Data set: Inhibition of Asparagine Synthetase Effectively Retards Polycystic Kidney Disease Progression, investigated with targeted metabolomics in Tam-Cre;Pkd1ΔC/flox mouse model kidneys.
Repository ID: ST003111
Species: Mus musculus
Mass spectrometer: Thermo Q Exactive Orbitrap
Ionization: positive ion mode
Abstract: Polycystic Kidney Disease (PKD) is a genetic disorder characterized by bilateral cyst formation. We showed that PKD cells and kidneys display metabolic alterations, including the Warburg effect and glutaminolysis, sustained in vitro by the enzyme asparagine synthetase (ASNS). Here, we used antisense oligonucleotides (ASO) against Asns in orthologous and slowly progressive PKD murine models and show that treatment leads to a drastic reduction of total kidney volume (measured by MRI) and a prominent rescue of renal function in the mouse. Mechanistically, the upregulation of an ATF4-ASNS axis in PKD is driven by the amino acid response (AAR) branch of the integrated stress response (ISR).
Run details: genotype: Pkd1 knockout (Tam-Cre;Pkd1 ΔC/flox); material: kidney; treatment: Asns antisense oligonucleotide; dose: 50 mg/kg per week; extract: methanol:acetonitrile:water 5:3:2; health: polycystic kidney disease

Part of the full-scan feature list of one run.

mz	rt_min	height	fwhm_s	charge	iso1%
239.139	1.90	8.2e5	1	-	-
202.217	1.90	4.9e5	1	-	-
198.149	1.90	4.0e5	1	-	-
97.065	1.90	3.4e5	2	-	-
97.515	1.90	2.9e5	20	-	-
216.159	1.90	2.7e5	1	-	-
286.165	1.90	2.5e5	3	-	-
131.974	1.90	2.3e5	14	-	-
218.121	1.90	2.1e5	2	-	-
195.993	1.90	1.9e5	15	-	-
238.141	1.90	1.6e5	1	-	-
212.092	1.90	1.6e5	2	-	-
303.058	1.90	1.3e5	5	-	-
171.530	1.90	8.8e4	1	-	-
228.159	1.90	7.5e4	5	-	-
262.238	1.90	5.1e5	1	-	-
274.184	1.90	3.8e5	1	-	-
314.233	1.90	2.2e5	2	-	-
380.243	1.90	2.1e5	1	-	-
88.509	1.90	1.9e5	7	-	-
172.043	1.90	1.8e5	1	-	-
158.190	1.90	1.5e5	1	-	-
339.142	1.90	1.2e5	2	-	-
119.528	1.90	1.1e5	10	-	-
291.195	1.90	1.0e5	2	-	-
207.105	1.90	9.2e4	1	-	-
138.055	1.90	8.1e4	4	-	-
527.296	1.90	6.8e4	3	-	-
650.403	1.90	6.6e4	4	-	-
188.128	1.91	3.6e5	2	-	-
112.520	1.91	2.5e5	4	-	-
260.222	1.91	2.3e5	1	-	-
388.227	1.91	1.1e5	1	-	-
337.162	1.91	8.1e4	2	-	-
183.988	1.91	7.5e4	9	-	-
272.149	1.91	7.1e4	1	-	-
343.173	1.91	7.0e4	2	-	-
194.081	1.91	4.0e5	1	-	-
244.227	1.91	2.3e5	1	-	-
199.169	1.91	1.3e5	3	-	-
343.222	1.91	9.8e4	1	-	-
236.092	1.91	9.6e4	2	-	-
227.164	1.91	9.1e4	3	-	-
257.175	1.91	8.4e4	2	-	-
309.206	1.91	7.5e4	7	-	-
114.074	1.92	5.0e5	8	-	-
345.227	1.92	2.8e5	2	-	-
229.141	1.92	1.9e5	4	-	-
181.122	1.92	1.8e5	2	-	-
254.175	1.92	1.1e5	2	-	-
128.107	1.92	8.1e4	7	-	-
267.157	1.92	7.3e4	3	-	-
404.210	1.92	7.1e4	1	-	-
90.507	1.92	6.2e5	9	-	-
360.274	1.92	2.4e5	1	-	-
302.305	1.92	2.3e5	2	-	-
274.165	1.92	1.9e5	2	-	-
89.008	1.92	1.9e5	9	-	-
322.165	1.92	1.3e5	1	-	-
245.092	1.92	1.1e5	1	-	-
279.120	1.92	1.0e5	2	-	-
101.509	1.92	1.0e5	5	-	-
167.055	1.92	9.9e4	2	-	-
170.060	1.92	8.7e4	1	-	-
186.149	1.92	6.9e4	2	-	-
190.071	1.92	6.8e4	1	-	-
334.132	1.93	7.8e5	1	1	15
113.017	1.93	4.3e5	10	-	-
99.014	1.93	3.3e5	6	-	-
384.274	1.93	3.1e5	1	-	-
315.264	1.93	2.9e5	1	-	-
316.121	1.93	2.3e5	1	-	-
335.022	1.93	2.3e5	3	-	-
200.128	1.93	2.1e5	2	-	-
255.065	1.93	2.1e5	2	-	-
345.188	1.93	1.4e5	1	-	-
348.148	1.93	1.4e5	3	-	-
356.114	1.93	1.2e5	1	-	-
200.972	1.93	1.0e5	14	-	-
108.518	1.93	9.8e4	10	-	-
395.257	1.93	9.7e4	1	-	-
323.206	1.93	9.0e4	1	-	-
157.086	1.93	7.2e4	5	-	-
359.327	1.93	9.6e5	1	1	20
382.259	1.93	6.2e5	1	-	-
316.248	1.93	5.7e5	1	-	-
309.227	1.93	3.3e5	2	-	-
331.209	1.93	2.9e5	1	-	-
158.986	1.93	2.3e5	8	-	-
375.322	1.93	2.1e5	1	-	-
285.076	1.93	2.0e5	2	-	-
538.387	1.93	1.8e5	6	1	40
157.122	1.93	8.0e4	2	-	-
101.096	1.93	7.3e4	5	-	-
130.086	1.93	6.9e4	6	-	-
154.990	1.93	1.6e6	16	-	-
182.985	1.93	9.8e5	15	-	-
306.137	1.93	2.3e5	2	-	-
90.008	1.93	1.9e5	4	-	-
349.258	1.93	1.6e5	2	-	-
300.199	1.93	1.3e5	1	-	-
331.248	1.93	9.6e4	1	-	-
285.066	1.93	9.2e4	1	-	-
464.314	1.93	8.3e4	8	-	-
344.215	1.93	7.8e4	6	-	-
313.237	1.93	7.5e4	2	-	-
142.123	1.93	7.1e4	2	-	-
145.122	1.94	8.2e5	2	1	9
184.986	1.94	7.1e5	10	-	-
212.164	1.94	6.0e5	1	-	-
230.175	1.94	4.9e5	1	-	-
288.181	1.94	4.9e5	2	-	-
156.991	1.94	4.8e5	10	-	-
231.076	1.94	4.3e5	1	-	-
107.070	1.94	4.0e5	2	-	-
454.329	1.94	3.5e5	2	1	25
310.162	1.94	3.0e5	2	-	-
252.157	1.94	1.7e5	1	-	-
89.060	1.94	1.5e5	2	-	-
257.136	1.94	1.3e5	1	-	-
152.995	1.94	1.1e5	14	-	-
319.282	1.94	1.0e5	5	-	-
112.967	1.94	8.8e4	12	-	-
129.543	1.94	7.7e4	1	-	-
180.990	1.94	7.6e4	11	-	-
321.298	1.94	7.0e4	2	-	-
111.522	1.94	6.6e5	11	-	-
209.013	1.94	1.1e5	10	-	-
165.991	1.94	1.0e5	9	-	-
215.128	1.94	9.7e4	1	-	-
350.163	1.94	8.0e4	3	-	-
482.324	1.95	4.9e5	6	1	31
109.522	1.95	4.7e5	11	-	-
367.209	1.95	4.0e5	2	1	20
112.520	1.95	2.7e5	3	-	-
327.217	1.95	2.6e5	2	-	-
207.018	1.95	2.3e5	11	-	-
207.159	1.95	2.2e5	2	-	-
570.355	1.95	1.9e5	2	-	-
211.169	1.95	1.7e5	2	-	-
410.725	1.95	9.2e4	7	-	-
110.522	1.95	7.7e5	21	-	-
109.023	1.95	5.1e5	13	-	-
132.531	1.95	3.0e5	8	-	-
313.285	1.95	1.7e5	1	-	-
251.161	1.95	1.5e5	1	-	-
271.227	1.95	8.4e4	7	-	-
242.175	1.95	6.7e4	2	-	-
292.158	1.95	6.7e4	2	-	-
99.512	1.96	1.4e6	4	-	-
386.290	1.96	3.0e5	1	1	26
91.505	1.96	2.5e5	8	-	-
214.144	1.96	2.3e5	2	-	-
124.087	1.96	1.3e5	6	-	-
233.078	1.96	1.1e5	1	-	-
401.762	1.96	7.9e4	8	-	-
232.137	1.96	5.9e5	2	1	12
342.264	1.96	2.8e5	2	-	-
508.340	1.96	1.6e5	2	-	-
552.403	1.96	1.6e5	9	1	37
143.107	1.96	1.5e5	3	-	-
271.274	1.96	1.4e5	1	-	-
248.128	1.96	1.4e5	2	-	-
120.026	1.96	1.0e5	11	-	-
289.165	1.96	8.0e4	1	-	-
307.202	1.96	7.1e4	1	-	-
378.243	1.96	6.6e4	3	-	-
183.078	1.97	7.6e5	1	-	-
240.232	1.97	3.0e5	1	-	-
114.017	1.97	1.6e5	3	-	-
202.144	1.97	1.1e5	2	-	-
140.996	1.97	9.5e4	10	-	-
125.096	1.97	9.1e4	7	-	-
185.117	1.97	8.2e4	2	-	-
216.196	1.97	4.1e5	1	-	-
139.988	1.97	3.8e5	11	-	-
544.340	1.97	3.0e5	4	-	-
186.981	1.97	2.8e5	9	-	-
361.201	1.97	1.9e5	2	1	32
130.050	1.97	1.6e5	2	-	-
318.300	1.97	1.3e5	1	-	-
302.215	1.97	1.2e5	1	-	-
129.128	1.97	1.2e5	2	-	-
184.073	1.97	1.1e5	3	-	-
432.258	1.97	1.0e5	10	-	-
332.153	1.97	8.5e4	1	-	-
335.199	1.97	8.5e4	7	-	-
578.418	1.97	7.7e4	6	-	-
186.222	1.98	1.4e6	1	-	-
502.293	1.98	5.5e5	7	1	27
318.279	1.98	4.9e5	4	-	-
285.290	1.98	4.9e5	1	-	-
526.293	1.98	4.7e5	2	1	29
328.142	1.98	4.3e5	2	2	42
399.764	1.98	3.8e5	10	-	-
320.295	1.98	3.7e5	3	1	32
297.146	1.98	3.6e5	2	-	-
508.376	1.98	3.6e5	3	-	-
400.764	1.98	2.7e5	6	-	-
200.164	1.98	2.6e5	2	-	-
